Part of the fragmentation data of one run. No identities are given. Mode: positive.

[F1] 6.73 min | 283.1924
strong (>30%): 283.1926 175.0893 173.0737 145.0754 119.0565 107.0548 105.0389
medium (5-30%): 227.1255 213.1094 201.1076 199.0933 189.1066 187.1270 187.0907 173.1107 171.0944 163.0881 161.1087 161.0728 159.0934 159.0565 157.0770 149.0711 147.0917 147.0553 143.0595 135.0532 133.0741 131.0582 121.0732 109.0708 95.0531 95.0166 93.0371 91.0209 79.0190

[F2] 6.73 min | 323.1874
strong (>30%): 323.1864 175.0896 107.0550
medium (5-30%): 265.0907 197.0804 189.1029 188.0769 187.1268 179.0686 176.0937 173.0740 170.0842 170.0643 164.0887 163.0484 161.1077 159.0929 159.0557 157.0773 155.0647 149.0696 147.0548 145.0754 143.0616 135.0536 133.0730 132.0635 131.0574 129.0392 121.0723 119.0563 109.0721 105.0399 95.0529 93.0366 81.0351

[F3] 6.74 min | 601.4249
strong (>30%): 301.2044 283.1929 175.0896
medium (5-30%): 601.4247 302.2075 284.1964 265.1796 255.1943 189.1070 177.1055 176.0932 163.0881 159.0936 149.0709 135.0538 121.0719 107.0550
weak (<5%): 273.2082 227.1262 215.1243 205.1025 201.1081 190.1104 173.1097 173.0735 171.0950 161.1081 161.0727 159.0566 157.0771 147.0913 145.0761 135.0905 133.0741 119.0564 95.0525

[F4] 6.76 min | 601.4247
strong (>30%): 301.2042 283.1924 175.0897
medium (5-30%): 601.4233 302.2082 284.1944 265.1810 255.1957 189.1064 177.1047 176.0941 163.0880 161.1085 161.0725 159.0932 149.0709 147.0916 145.0752 135.0540 121.0726 107.0553 95.0528
weak (<5%): 303.2117 215.1259 205.1041 201.1073 199.1283 187.0915 173.1091 173.0751 171.0943 159.0560 157.0769 133.0741 123.0516 119.0566

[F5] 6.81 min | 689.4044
strong (>30%): 689.4059 687.3891 373.1899 371.1743 357.1942 355.1789 344.3427 339.1826
medium (5-30%): 686.4136 686.3760 405.1795 403.1678 389.1855 387.1718 385.1546 375.2068 374.1950 372.1778 371.2450 369.1951 369.1599 359.2100 359.1751 358.1966 356.1829 354.1688 353.1621 343.2151 343.1778 341.1977 341.1604 340.1855 327.1812 327.1466 325.1321 233.0972

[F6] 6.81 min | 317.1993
strong (>30%): 211.1301 199.1287 197.1128 189.1058 185.1115 183.0954 177.0688 175.0892 173.1098 173.0740 171.0935 169.0782 163.0867 163.0527 161.0730 159.0927 157.0776 149.0700 147.0907 147.0565 145.0760 143.0589 135.0894 135.0544 133.0734 131.0576 123.0516 121.0722 119.0564 109.0344 107.0537 105.0389 95.0532 95.0172 93.0368 91.0210

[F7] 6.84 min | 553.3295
strong (>30%): 553.3298 319.1932 237.1476 235.1306 223.1298 221.1135 211.1296 209.1130 197.1117 196.1037 195.0960 183.0956 181.0805 173.1105 171.0939 169.0779 157.0771 145.0752 143.0591 133.0742 131.0584 121.0725 121.0360 119.0563
medium (5-30%): 263.1276 225.1472 212.1330 207.0969 199.1282 193.0802 185.1104 182.0867 159.0925 156.0679 155.0616 105.0389

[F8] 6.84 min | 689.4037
strong (>30%): 689.4036 687.3896 389.1859 373.1897 372.1780 371.1744 357.1923 355.1791
medium (5-30%): 686.3858 405.1766 403.1669 387.1686 385.1548 375.2039 374.1951 370.1643 369.1591 359.2109 358.1971 356.1831 354.1677 353.1648 343.2095 343.1774 341.1984 341.1605 339.1819 337.1681 327.1810 327.1475 325.1306 313.1653 247.1141 233.1005 232.1258 229.0667

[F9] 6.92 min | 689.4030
strong (>30%): 689.4052 687.3902 373.1895 372.1790 371.1743 357.1946 355.1793 339.1833
medium (5-30%): 686.3760 673.4116 405.1799 403.1642 389.1833 387.1698 385.1536 375.2078 374.1950 370.1647 369.1603 359.2105 359.1764 358.1997 356.1821 353.1635 343.2137 343.1787 342.2044 341.1984 341.1615 340.1883 338.1733 327.1796 327.1442 325.1306 311.1504 299.1511

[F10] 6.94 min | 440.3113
strong (>30%): 440.3115
medium (5-30%): 377.3147 376.3115 360.3148 152.0441
weak (<5%): 426.2982 425.2891 383.3025 378.3126 362.2947 361.3152 306.2296 292.2157 264.1786 246.1640 236.1479 222.1284 194.0952 176.0822 166.0589 163.0721 153.0512 149.0574 130.0021 125.0152 124.0088 84.9941

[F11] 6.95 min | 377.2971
strong (>30%): 179.1213
medium (5-30%): 377.2969 180.1251 123.0518 109.0347
weak (<5%): 359.2870 321.2327 193.1386 145.0761 121.0725 95.0532

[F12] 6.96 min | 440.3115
strong (>30%): 440.3114
medium (5-30%): 376.3107 360.3152 152.0441
weak (<5%): 425.2881 378.3153 377.3141 362.2924 361.3158 306.2298 292.2152 264.1783 236.1443 222.1284 194.0943 176.0828 166.0610 163.0736 153.0484 149.0584 136.0486 130.0035 125.0170 124.0090 84.9952

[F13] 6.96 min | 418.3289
strong (>30%): 354.3271 336.3156
medium (5-30%): 355.3311 337.3197 108.0175
weak (<5%): 356.3340 90.0042

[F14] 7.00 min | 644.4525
strong (>30%): 644.4500 520.5056 502.4952 264.2537 104.0757
medium (5-30%): 642.4144 642.3902 641.5560 641.4029 521.5100 519.4976 518.4927 503.4995 501.4827 500.4796 341.1996 339.1827 338.1745 329.1610 327.2194 325.2027 280.2511 265.2551 263.2423 262.2387 163.0505 135.0913 132.0762 121.0730
weak (<5%): 357.1948 355.1809 340.1877 327.1840 315.1833 175.0896 93.0378

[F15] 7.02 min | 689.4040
strong (>30%): 689.4053 687.3879 373.1905 371.1746 357.1939 355.1797 341.1982 339.1820
medium (5-30%): 686.3998 673.4102 405.1817 403.1646 389.1869 387.1684 375.2051 374.1962 372.1788 369.1602 359.2081 359.1742 358.1989 356.1830 353.1624 343.2130 343.1774 342.2037 341.1644 340.1883 338.1736 327.1813 325.1319 315.1469 311.1485 271.1160 233.0993 232.1250

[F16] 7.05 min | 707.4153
strong (>30%): 707.4160 705.4048 704.4052 419.1609 389.1855 387.1703 373.1917 371.1738 359.2092 357.1952 356.1844 355.1786 343.1778 341.1973
medium (5-30%): 659.4292 421.1808 405.1827 403.1654 391.2020 390.1869 387.2033 375.2060 372.1779 369.1572 360.2157 359.1765 358.1996 345.1937 343.2149 341.1610 340.1891 339.1834 327.1833 325.1286 315.1432 299.1520

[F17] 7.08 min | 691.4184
strong (>30%): 691.4175 689.4046 688.3918 373.1901 371.1747 357.1941 355.1790 341.1981 339.1822
medium (5-30%): 405.1815 403.1662 389.1863 387.1667 375.2054 374.1916 372.1778 359.2108 359.1741 358.2006 357.1583 356.1845 343.2144 343.1774 342.2050 341.1633 339.1459 327.1817 327.1461 325.1687 325.1300 317.1623 315.1463 311.1515 271.1156 231.1190 184.0513

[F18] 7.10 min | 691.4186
strong (>30%): 691.4180 689.4031 403.1676 373.1899 371.1738 357.1932 355.1789 341.1984 339.1832
medium (5-30%): 688.3917 673.4107 405.1811 389.1854 387.1689 375.2051 374.1945 372.1786 361.1890 359.2099 359.1744 358.1972 356.1825 353.1656 344.1855 343.2130 343.1784 342.2010 341.1619 340.1899 338.1750 327.1817 327.1475 325.1662 325.1286 317.1614 311.1870

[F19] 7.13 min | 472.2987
strong (>30%): 472.2986 412.2766
medium (5-30%): 413.2785 315.2172
weak (<5%): 469.2941 414.2835 375.2433 369.3498 331.2046 312.2849 311.2861 83.0502

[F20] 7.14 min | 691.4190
strong (>30%): 691.4190 689.4044 405.1813 373.1899 371.1736 357.1933 355.1787 341.1990
medium (5-30%): 688.3934 403.1659 390.1920 389.1872 388.1740 387.1703 375.2057 374.1919 372.1804 361.1909 359.2109 359.1714 358.1958 356.1830 353.1626 343.2121 343.1782 342.2028 340.1880 339.1807 327.1818 326.1321 325.1299 315.1858 297.1713 271.1145 175.0871 163.0514

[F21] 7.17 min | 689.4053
strong (>30%): 689.4014 687.3921 403.1653 373.1893 371.1732 357.1943 355.1788 341.1984 339.1826 325.1305
medium (5-30%): 686.3796 405.1811 389.1834 387.1702 385.1530 375.2072 374.1959 372.1782 369.1614 359.2100 359.1736 358.1982 356.1826 354.1712 353.1635 343.2137 343.1761 341.1659 339.1467 327.1837 311.1498 297.1724 271.1167 231.1187 175.0883 163.0519

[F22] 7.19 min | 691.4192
strong (>30%): 691.4214 689.4057 688.4018 405.1799 403.1664 373.1896 371.1737 359.2114 357.1948 356.1824 355.1801 343.1801 341.1997 339.1818
medium (5-30%): 404.1692 389.1865 387.1686 385.1551 375.2079 374.1949 372.1792 361.1886 359.1762 358.1997 357.1606 343.2124 342.2050 341.1637 340.1884 327.1811 325.2022 325.1307 315.1476 271.1148 233.1357 233.1003

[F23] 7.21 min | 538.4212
strong (>30%): 538.4208 184.0519 104.0759
medium (5-30%): 185.0563 124.9717 105.0789 86.0625
weak (<5%): 166.0395

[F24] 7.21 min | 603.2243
strong (>30%): 603.2235 528.2079 527.2051 499.2074 498.2022
medium (5-30%): 601.3848 548.2050 545.2135 544.2066 543.1996 530.1885 529.2149 526.1960 520.2104 501.2204 500.2149 497.1972 488.2185 484.1855 483.2132 482.2060 471.2093 159.0944
weak (<5%): 525.1906 521.2126 516.2096 502.2281 472.2162 444.2242 319.1373 227.1640 173.1094 145.0765 133.0728 121.0724 119.0557

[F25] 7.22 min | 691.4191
strong (>30%): 691.4191 689.4055 373.1888 371.1741 357.1937 356.1835 355.1786 343.1798 341.1989 339.1830 327.1830
medium (5-30%): 688.3945 405.1813 403.1648 389.1850 387.1681 375.2069 374.1939 372.1783 361.1891 360.2119 359.2084 359.1728 358.1960 353.1637 343.2124 342.2015 340.1872 328.1854 327.2146 325.1650 325.1301 317.1582 299.1508 271.1165 231.1179

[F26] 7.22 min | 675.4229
strong (>30%): 675.4231 673.4075 389.1846 357.1944 355.1793
medium (5-30%): 672.3997 390.1915 387.1708 375.2083 374.1932 373.1891 372.1791 371.1733 369.1597 360.2098 359.2097 359.1750 358.1976 356.1834 353.1637 349.2007 345.1940 343.2110 343.1789 342.2040 341.1986 340.1880 339.1828 327.1815 327.1467 325.1653 325.1296 299.1496
weak (<5%): 391.1985 341.1612 328.1859

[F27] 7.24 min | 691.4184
strong (>30%): 691.4207 689.4059 688.3985 405.1806 403.1647 373.1899 371.1759 359.2102 357.1941 356.1827 355.1782 343.1773 341.1996 339.1816 327.1815
medium (5-30%): 631.3646 404.1684 389.1858 387.1683 375.2061 372.1786 361.1905 359.1785 358.1965 353.1613 345.1947 343.2159 342.2012 341.1616 340.1897 328.1853 325.1678 325.1311 313.1665 311.1499 271.1150

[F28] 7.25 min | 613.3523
strong (>30%): 554.3330 553.3283 319.1941 225.1463 211.1296 157.0769 121.0728
medium (5-30%): 613.3521 535.3190 277.1808 263.1280 237.1474 235.1308 223.1307 221.1146 213.1450 212.1344 209.1117 207.0980 199.1290 199.0920 197.1122 196.1036 195.0959 183.0953 181.0824 173.1096 171.0944 169.0785 159.0925 149.0707 149.0346 145.0752 143.0590 133.0738 119.0569

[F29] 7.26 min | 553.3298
strong (>30%): 553.3290 319.1949 211.1293 197.1125 196.1045 171.0944 169.0781 157.0770 143.0592 133.0744 121.0729
medium (5-30%): 263.1284 237.1471 235.1309 225.1446 223.1312 221.1126 212.1336 209.1116 208.1035 199.1286 199.0915 195.0963 193.0798 183.0946 181.0790 173.1112 170.0843 161.0361 159.0931 156.0683 145.0757 131.0583 121.0370 119.0564 105.0388

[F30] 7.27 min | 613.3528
strong (>30%): 613.3545 554.3334 553.3315 225.1459 211.1294 207.0967 197.1113 185.1112 183.0966 171.0947 157.0770 149.0715 133.0750 121.0726 119.0568 107.0555
medium (5-30%): 611.4192 319.1925 297.1730 237.1466 223.1295 221.1174 212.1329 209.1135 196.1034 195.0962 181.0783 173.1102 169.0792 163.0518 159.0926 149.0340 145.0751 143.0594 131.0582 105.0393

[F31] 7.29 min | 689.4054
strong (>30%): 689.4080 687.3920 403.1657 373.1902 371.1743 357.1930 356.1845 355.1785 341.1979 339.1828 325.1301
medium (5-30%): 686.3738 405.1820 389.1861 387.1737 375.2034 374.1974 372.1775 369.1603 359.2101 359.1728 358.1979 357.1586 354.1682 353.1649 343.2139 343.1775 342.2056 339.1478 327.1816 326.1347 315.1486 313.1666 311.1506 299.1495 163.0515

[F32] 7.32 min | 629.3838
strong (>30%): 315.1843 297.1727 163.0512
medium (5-30%): 627.4114 611.3715 341.1950 298.1758 279.1614 269.1757 251.1636 241.1057 239.1245 217.1048 215.0870 211.1302 199.0919 197.1137 191.0835 189.0710 177.0690 175.0525 173.1097 171.0933 159.0934 157.0775 151.0872 149.0344 147.0558 145.0753 135.0904 133.0739 121.0727 119.0564 107.0533 105.0388 93.0375

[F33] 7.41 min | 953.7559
strong (>30%): 345.3267
medium (5-30%): 423.3410 346.3300 327.3153 93.0219
weak (<5%): 499.3567 347.3328 253.2731 133.0223 75.0080

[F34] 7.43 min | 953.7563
strong (>30%): 345.3263 93.0218
medium (5-30%): 553.2547 499.3563 424.3191 423.3405 346.3305 327.3170 75.0081
weak (<5%): 951.5755 639.3939 554.2572 500.3636 371.1729 347.3341 328.3212 315.1844 299.1896 283.1912 253.2755 229.0581 211.0393 184.0542 169.1720 155.1543 141.1377 133.0231 127.1204 99.0857 85.0683

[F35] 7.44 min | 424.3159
strong (>30%): 424.3157
medium (5-30%): 360.3146 136.0467
weak (<5%): 410.2985 409.2912 361.3174 346.2996 290.2318 276.2161 248.1807 234.1644 220.1488 206.1324 178.0983 151.0677 150.0636 137.0529 109.0196

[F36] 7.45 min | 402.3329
strong (>30%): 338.3317
medium (5-30%): 339.3351 108.0171
weak (<5%): 340.3384

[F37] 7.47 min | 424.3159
strong (>30%): 424.3158
medium (5-30%): 360.3145 150.0639 136.0467
weak (<5%): 422.3028 410.2960 409.2912 361.3185 346.2982 290.2328 276.2173 248.1828 221.1532 220.1496 207.1394 206.1327 178.0985 137.0534 109.0192

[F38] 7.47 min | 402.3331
strong (>30%): 338.3318
medium (5-30%): 339.3356 108.0173
weak (<5%): 340.3386

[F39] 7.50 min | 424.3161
strong (>30%): 424.3158
medium (5-30%): 360.3158 150.0641 136.0465
weak (<5%): 422.3695 422.3011 410.2935 409.2932 362.3228 361.3188 346.2990 318.2626 291.2372 290.2330 276.2145 248.1834 220.1492 206.1309 178.0993 151.0684 143.0602 137.0543 122.0288 109.0207 108.0090 93.0378

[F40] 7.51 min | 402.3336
strong (>30%): 338.3311
medium (5-30%): 339.3353 108.0167
weak (<5%): 121.0363

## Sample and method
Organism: Sarcophyton trocheliophorum
Mass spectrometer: maXis
Study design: Crude extracts of Sarcophyton soft corals collected around Palau were profiled by LC-MS/MS to explore cembranoid diterpene chemistry. Samples cover two species and genetic clades from several reef sites, alongside reference cembranoid standards and blanks.
Latitude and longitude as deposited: 7.54 N, 134.47 E
Setting: West Channel
Extract: dichloromethane-methanol (1:1)
Method: C18 reverse phase, ESI positive, maXis
Material: soft coral crude extract
Dataset: Sarcophyton coral samples from Palau
